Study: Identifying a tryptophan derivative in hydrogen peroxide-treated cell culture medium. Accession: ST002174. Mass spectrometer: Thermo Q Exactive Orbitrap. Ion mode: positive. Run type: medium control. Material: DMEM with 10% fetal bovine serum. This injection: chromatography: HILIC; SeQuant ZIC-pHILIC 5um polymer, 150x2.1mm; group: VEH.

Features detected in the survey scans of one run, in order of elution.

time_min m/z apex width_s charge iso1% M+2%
14.15 344.071 3.6e4 12 - - -
14.15 278.075 3.2e4 13 - - -
14.15 278.577 3.2e4 12 - - -
14.15 344.054 3.1e4 13 - - -
14.15 262.675 2.6e4 11 - - -
14.18 308.086 2.8e5 13 - - -
14.18 615.165 2.0e5 13 - - -
14.18 489.132 1.9e5 13 1 10 -
14.18 614.162 1.6e5 13 - - -
14.18 613.158 1.4e5 13 - - -
14.18 162.984 1.3e5 160 - - -
14.18 287.136 9.9e4 12 - - -
14.18 719.152 8.8e4 17 1 38 -
14.18 687.102 6.4e4 13 1 40 79
14.18 667.182 6.3e4 13 - - -
14.18 279.078 4.6e4 15 2 33 -
14.18 680.089 4.5e4 12 - - -
14.18 121.958 4.0e4 97 - - -
14.18 302.582 3.9e4 8 - - -
14.18 665.174 3.8e4 11 - - -
14.18 331.072 3.5e4 16 - - -
14.18 282.119 2.9e4 12 - - -
14.18 682.096 2.7e4 8 - - -
14.18 84.597 2.6e4 15 - - -
14.20 721.159 1.6e5 17 1 13 17
14.20 239.138 1.0e5 750 1 15 -
14.20 313.598 8.7e4 13 - - -
14.20 641.161 7.3e4 17 - - -
14.20 717.145 6.3e4 12 1 59 -
14.20 184.119 5.3e4 12 - - -
14.20 213.094 5.0e4 34 - - -
14.20 644.171 4.7e4 19 - - -
14.20 343.056 3.9e4 13 - - -
14.20 311.198 3.8e4 12 2 41 -
14.20 277.102 3.8e4 15 - - -
14.20 681.093 3.5e4 12 - - -
14.20 133.060 3.5e4 15 - - -
14.20 623.480 3.4e4 12 - - -
14.20 741.134 3.3e4 20 - - -
14.20 638.150 3.3e4 13 - - -
14.20 383.217 3.0e4 34 - - -
14.23 212.038 1.4e5 26 - - -
14.23 184.027 7.9e4 27 - - -
14.23 263.679 3.2e4 24 - - -
14.23 130.050 3.2e4 42 - - -
14.23 261.170 3.1e4 20 - - -
14.25 214.098 7.1e4 34 - - -
14.25 292.141 3.7e4 72 - - -
14.25 215.094 3.2e4 30 - - -
14.25 564.164 2.7e4 12 - - -
14.29 566.170 4.7e4 14 - - -
14.31 212.152 1.3e5 8 1 7 -
14.31 212.040 9.1e4 13 - - -
14.31 283.588 7.5e4 14 - - -
14.31 124.041 7.0e4 24 - - -
14.31 272.117 5.7e4 11 - - -
14.31 263.086 5.3e4 11 - - -
14.31 268.103 4.3e4 15 - - -
14.31 282.585 4.1e4 15 - - -
14.34 249.071 3.6e4 11 - - -
14.34 255.091 3.4e4 11 - - -
14.34 253.084 3.4e4 11 - - -
14.34 270.110 2.8e4 11 - - -
14.36 257.098 5.3e4 11 - - -
14.36 148.060 5.2e4 52 - - -
14.36 281.080 3.6e4 15 - - -
14.38 128.954 3.2e4 11 - - -
14.38 142.948 3.0e4 13 - - -
14.41 240.956 2.8e4 14 - - -
14.44 164.920 5.0e4 13 - - -
14.44 198.943 4.9e4 14 - - -
14.44 224.978 4.5e4 17 - - -
14.46 340.027 5.7e4 18 - - -
14.46 192.032 3.3e4 15 - - -
14.48 176.961 1.5e5 49 - - -
14.55 244.023 1.1e5 32 - - -
14.55 235.950 2.7e4 21 - - -
14.57 260.000 9.6e4 41 - - -
14.57 465.925 4.3e4 16 - - -
14.57 230.994 3.7e4 15 - - -
14.57 144.950 2.7e4 66 - - -
14.57 470.880 2.7e4 20 - - -
14.62 104.088 3.6e5 12 1 6 -
14.62 104.126 1.7e5 7 - - -
14.62 250.017 3.0e4 15 - - -
14.64 363.014 9.9e4 13 - - -
14.64 593.002 5.9e4 10 - - -
14.64 478.009 5.6e4 12 - - -
14.64 707.996 4.4e4 10 - - -
14.64 712.951 3.1e4 13 - - -
14.66 104.126 2.7e5 5 - - -
14.66 137.983 2.2e5 21 - - -
14.66 252.976 1.6e5 21 - - -
14.66 202.996 7.7e4 39 - - -
14.66 218.974 7.2e4 35 - - -
14.66 367.970 6.2e4 17 - - -
14.66 292.941 6.1e4 24 - - -
14.66 276.964 5.0e4 22 - - -
14.66 482.964 4.2e4 16 - - -
14.66 597.958 4.1e4 15 - - -
14.66 366.908 3.7e4 18 - - -
14.66 625.006 3.5e4 27 1 28 56
14.66 481.902 2.9e4 16 - - -
14.66 391.957 2.7e4 20 - - -
14.70 372.925 2.8e4 22 - - -
14.72 212.040 6.8e4 6 - - -
14.72 310.008 3.7e4 13 - - -
14.72 74.086 3.5e4 6 - - -
14.72 319.095 2.9e4 38 1 30 -
14.74 257.932 7.8e4 25 - - -
14.74 240.905 2.6e4 14 - - -
14.77 262.887 1.3e5 17 - - -
14.77 74.108 4.3e4 29 - - -
14.77 467.188 3.2e4 57 1 36 -
14.79 139.050 5.2e4 8 - - -
14.79 183.965 5.0e4 39 - - -
14.81 224.978 7.3e4 199 - - -
14.81 240.956 4.4e4 252 - - -
14.81 178.133 4.2e4 38 - - -
14.81 318.892 3.1e4 38 - - -
14.81 310.097 2.7e4 32 - - -
14.83 205.154 7.5e4 19 - - -
14.83 198.943 6.8e4 83 - - -
14.83 188.115 5.7e4 13 - - -
14.85 104.088 2.4e5 8 - - -
14.85 308.090 5.7e4 35 - - -
14.88 104.127 2.7e5 7 1 6 -
14.90 120.066 2.5e5 45 - - -
14.90 311.100 1.0e5 33 1 17 -
14.90 106.050 5.4e4 20 - - -
14.97 212.037 5.0e4 32 - - -
14.97 151.070 3.3e4 41 - - -
14.97 309.094 3.2e4 37 - - -
14.99 153.077 1.6e5 38 - - -
14.99 164.920 1.0e5 209 - - -
15.01 124.041 8.3e4 8 - - -
15.01 260.196 7.8e4 17 1 16 9
15.01 212.151 5.7e4 6 - - -
15.01 89.072 4.4e4 26 - - -
15.04 131.118 2.6e5 19 1 6 10
15.04 118.079 3.9e4 83 - - -
15.04 135.131 3.1e4 18 - - -
15.13 148.060 5.2e4 56 - - -
15.22 262.897 2.7e4 113 - - -
15.25 399.144 3.0e4 86 - - -
15.32 265.111 1.6e5 37 1 11 -
15.34 212.151 5.5e4 36 - - -
15.34 122.072 3.2e4 42 - - -
15.34 122.081 2.9e4 87 - - -
15.36 203.006 7.5e4 187 - - -
15.36 218.984 5.5e4 187 - - -
15.36 220.925 5.5e4 208 - - -
15.43 142.948 1.3e5 184 - - -
15.43 92.071 3.1e4 75 - - -
15.48 212.039 5.5e4 28 - - -
15.52 309.085 1.4e5 12 1 20 -
15.52 307.078 4.3e4 12 - - -
15.55 333.073 8.7e4 14 - - -
15.55 306.075 6.3e4 14 - - -
15.55 189.134 5.0e4 58 - - -
15.55 308.081 3.5e4 15 - - -
15.57 134.118 3.6e4 20 - - -
15.59 365.678 5.5e4 15 2 39 -
15.61 259.061 3.1e4 15 - - -
15.64 255.054 5.1e4 17 - - -
15.73 212.040 4.5e4 11 - - -
15.80 223.954 2.7e4 223 - - -
15.85 212.149 4.9e4 14 - - -
15.85 599.070 2.8e4 14 - - -
15.87 601.077 9.3e4 14 1 14 -
15.89 147.984 3.3e4 333 - - -
15.92 606.033 3.0e4 15 - - -
15.96 139.050 6.7e4 334 - - -
15.96 273.155 3.3e4 30 - - -
16.01 228.195 4.2e4 710 - - -
16.01 144.950 2.8e4 114 - - -
16.03 235.912 7.8e4 160 - - -
16.03 105.043 3.0e4 157 - - -
16.10 203.150 2.8e5 19 1 7 -
16.22 217.950 4.1e4 233 - - -
16.22 201.972 3.2e4 229 - - -
16.22 212.139 2.7e4 33 - - -
16.35 164.128 4.8e4 29 - - -
16.45 164.930 6.0e4 226 - - -
16.66 165.070 2.6e4 256 - - -
16.68 357.249 6.2e4 22 1 23 -
16.70 179.128 7.4e4 23 - - -
16.70 212.039 4.7e4 15 - - -
16.72 73.077 2.7e4 22 - - -
16.75 76.076 9.3e4 22 - - -
16.75 298.187 3.0e4 28 - - -
16.89 189.159 1.5e5 17 1 7 -
16.98 202.647 6.4e4 21 - - -
17.12 124.041 1.1e5 18 - - -
17.12 223.944 3.3e4 251 - - -
17.14 125.038 1.3e5 569 - - -
17.16 212.040 4.4e4 19 - - -
17.33 212.038 4.6e4 40 - - -
17.40 70.066 7.7e4 31 - - -
17.42 138.114 2.7e5 24 - - -
